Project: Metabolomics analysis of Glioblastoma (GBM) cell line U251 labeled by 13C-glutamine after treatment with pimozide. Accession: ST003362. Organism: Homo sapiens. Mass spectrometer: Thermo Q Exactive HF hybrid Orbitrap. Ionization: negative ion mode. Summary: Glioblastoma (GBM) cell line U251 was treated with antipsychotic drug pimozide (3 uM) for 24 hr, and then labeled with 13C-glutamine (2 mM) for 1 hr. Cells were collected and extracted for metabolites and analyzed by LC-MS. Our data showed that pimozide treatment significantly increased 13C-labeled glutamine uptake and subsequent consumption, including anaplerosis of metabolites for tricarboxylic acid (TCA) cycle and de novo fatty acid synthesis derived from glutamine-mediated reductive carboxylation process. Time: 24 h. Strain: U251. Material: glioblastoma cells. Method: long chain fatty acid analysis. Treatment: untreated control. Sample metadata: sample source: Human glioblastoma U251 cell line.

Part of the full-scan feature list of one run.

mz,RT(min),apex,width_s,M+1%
303.008,7.17,9.3e4,120,-
351.009,7.17,9.3e4,200,-
272.998,7.17,7.9e4,173,-
299.014,7.17,7.6e4,162,-
269.004,7.17,7.4e4,170,-
281.004,7.17,7.0e4,182,-
447.030,7.17,6.6e4,15,-
448.163,7.17,1.2e5,7,29
284.998,7.17,1.0e5,179,-
296.998,7.17,9.5e4,233,-
376.188,7.17,7.8e4,4,-
295.001,7.17,6.8e4,116,-
391.000,7.17,1.2e5,207,-
550.295,7.18,2.2e5,3,33
281.143,7.18,1.5e5,6,-
262.994,7.18,8.4e4,171,-
369.038,7.18,6.8e4,29,-
341.160,7.18,6.6e4,9,-
279.160,7.18,6.3e4,10,-
269.139,7.18,8.9e4,13,-
478.757,7.18,1.7e5,3,59
240.991,7.18,7.7e4,125,-
368.997,7.18,7.6e4,164,-
467.229,7.19,8.7e4,7,29
341.180,7.19,7.5e4,6,-
269.122,7.21,1.5e5,10,-
431.102,7.22,1.0e5,3,28
353.048,7.25,2.3e5,5,21
324.154,7.28,1.3e5,9,-
181.124,7.30,8.3e4,6,-
287.187,7.32,6.8e4,7,-
271.155,7.32,7.4e4,15,-
279.127,7.33,3.1e5,6,14
360.276,7.34,1.7e5,3,24
374.291,7.35,1.7e5,4,25
440.206,7.36,6.9e4,4,-
308.159,7.37,7.1e4,5,-
307.155,7.38,3.8e5,5,-
361.164,7.42,2.2e5,5,23
412.218,7.42,1.1e5,3,-
356.171,7.42,9.0e4,5,-
393.101,7.42,8.6e4,5,-
329.154,7.42,8.5e4,4,-
326.989,7.42,6.1e4,160,-
668.429,7.42,3.7e5,3,44
221.155,7.42,3.6e5,5,13
375.181,7.42,1.2e5,5,-
339.008,7.42,1.0e5,221,-
310.175,7.42,1.0e5,6,-
282.208,7.42,8.4e4,5,-
587.358,7.42,1.6e5,4,37
407.169,7.42,6.2e4,5,-
427.971,7.43,2.2e5,5,-
658.364,7.43,1.3e5,4,-
194.083,7.43,1.3e5,8,-
428.966,7.43,1.1e5,4,-
216.169,7.43,1.1e5,4,-
220.147,7.43,8.9e4,4,-
256.986,7.43,8.4e4,66,-
307.020,7.43,6.8e4,109,-
498.284,7.44,8.4e4,3,-
484.267,7.44,9.6e4,3,-
659.366,7.44,6.2e4,3,-
299.187,7.45,1.3e5,41,-
356.997,7.45,1.1e5,125,-
251.165,7.45,7.2e4,7,-
298.995,7.45,6.4e4,149,-
213.150,7.45,4.1e5,10,15
284.053,7.45,1.0e5,11,-
215.129,7.46,1.4e5,7,-
549.104,7.46,3.2e5,3,30
336.991,7.47,6.2e4,175,-
281.121,7.47,6.4e4,6,-
272.169,7.48,9.3e4,8,-
387.198,7.48,6.3e4,10,-
241.072,7.48,6.2e4,67,-
389.004,7.48,6.7e4,140,-
314.989,7.49,6.4e4,66,-
404.302,7.49,2.7e5,3,-
644.376,7.49,1.1e5,6,43
363.009,7.49,8.8e4,10,-
418.318,7.49,2.7e5,3,27
405.306,7.50,6.7e4,3,-
354.088,7.50,1.1e5,5,-
499.350,7.51,6.5e4,3,-
319.021,7.51,6.3e4,133,-
329.197,7.52,1.0e5,6,-
556.326,7.52,1.8e5,3,28
570.342,7.52,1.7e5,3,-
423.259,7.52,8.3e4,6,-
413.223,7.52,6.7e4,8,-
636.375,7.52,1.2e5,3,48
320.998,7.52,1.0e5,132,-
335.015,7.52,7.2e4,131,-
241.145,7.53,1.8e5,13,-
361.011,7.53,7.8e4,186,-
376.251,7.53,3.2e5,8,-
494.184,7.53,1.2e5,10,-
315.008,7.53,7.2e4,153,-
472.222,7.53,1.3e5,9,-
264.992,7.53,1.1e5,260,-
464.277,7.53,3.6e5,8,31
785.477,7.53,2.5e5,6,46
412.218,7.53,2.1e5,4,-
749.501,7.53,1.3e5,3,44
490.186,7.53,7.2e4,10,-
488.238,7.53,1.4e5,12,-
305.004,7.53,1.3e5,145,-
462.261,7.53,6.3e4,5,-
339.182,7.54,6.3e4,25,-
197.155,7.54,1.6e5,6,-
451.002,7.54,6.4e4,159,-
593.130,7.55,1.2e5,3,39
269.176,7.55,1.5e5,9,-
570.389,7.56,6.5e4,3,27
348.276,7.56,8.2e4,4,-
327.164,7.57,2.4e5,8,22
362.292,7.57,6.9e4,4,-
607.110,7.57,8.8e4,3,41
368.212,7.58,1.4e5,4,-
313.166,7.58,2.3e5,6,17
381.222,7.60,3.4e5,3,24
315.198,7.61,2.1e5,4,23
535.325,7.61,6.1e4,3,34
335.223,7.61,6.8e4,3,-
283.155,7.62,8.2e4,9,-
352.216,7.62,2.7e5,4,-
449.150,7.63,8.3e4,5,-
283.192,7.63,2.2e5,12,18
237.117,7.65,3.2e5,5,12
497.349,7.65,1.3e5,3,-
511.364,7.65,1.8e5,3,-
207.103,7.71,6.1e4,6,-
307.117,7.72,6.5e4,6,-
196.143,7.72,9.4e4,6,-
385.166,7.73,1.2e5,5,22
225.150,7.73,1.2e5,6,-
425.303,7.75,1.2e5,5,-
439.318,7.75,1.0e5,4,25
515.121,7.75,7.3e4,4,-
442.292,7.75,6.2e4,5,-
291.163,7.77,8.5e4,6,-
483.355,7.77,7.6e4,3,-
281.176,7.79,2.0e5,6,-
408.240,7.79,2.5e5,6,-
491.192,7.79,1.1e5,4,30
362.292,7.79,1.8e5,4,24
505.207,7.79,1.1e5,4,33
348.276,7.80,1.9e5,4,-
351.183,7.81,6.3e4,26,-
446.190,7.81,2.1e5,12,-
297.117,7.81,1.3e5,7,15
299.166,7.83,6.7e4,5,-
470.289,7.83,1.5e5,3,29
484.305,7.83,1.2e5,2,29
285.170,7.84,6.4e4,7,-
243.197,7.84,1.4e5,4,16
239.165,7.85,7.1e4,7,-
325.011,7.86,8.2e4,126,-
201.150,7.86,2.4e5,5,13
224.166,7.86,1.4e5,5,15
440.996,7.86,7.8e4,105,-
247.171,7.86,6.8e4,5,-
327.217,7.86,6.2e4,25,-
446.074,7.88,1.5e5,4,-
475.196,7.88,1.3e5,5,27
489.212,7.88,1.5e5,4,32
469.030,7.89,1.2e5,147,-
455.014,7.89,1.2e5,171,-
329.197,7.90,1.5e5,6,-
225.111,7.90,1.5e5,5,-
308.190,7.90,7.1e4,3,-
267.160,7.91,7.1e4,33,-
327.164,7.91,3.2e5,5,18
286.052,7.91,1.7e5,5,25
267.197,7.91,1.6e5,4,19
257.049,7.91,7.5e4,4,-
323.150,7.91,1.0e5,8,22
281.143,7.91,9.1e4,5,-
343.213,7.93,1.1e5,14,23
215.166,7.93,7.0e4,8,-
404.302,7.94,7.3e4,3,-
237.150,7.95,2.2e5,9,17
277.181,7.95,8.7e4,9,19
427.123,7.97,7.3e4,8,27
315.255,7.97,7.3e4,14,-
339.162,7.97,6.6e4,8,-
267.124,8.01,1.0e5,6,-
489.212,8.01,1.0e5,5,31
313.166,8.01,2.6e5,9,-
475.197,8.02,1.4e5,5,26
431.221,8.02,1.4e5,4,-
458.240,8.02,1.3e5,4,18
369.981,8.02,1.2e5,9,-
269.176,8.02,7.0e4,11,-
335.053,8.04,3.2e5,8,17
229.181,8.07,9.1e4,4,-
319.101,8.07,7.6e4,6,-
243.197,8.07,3.3e5,4,-
417.024,8.07,1.5e5,6,-
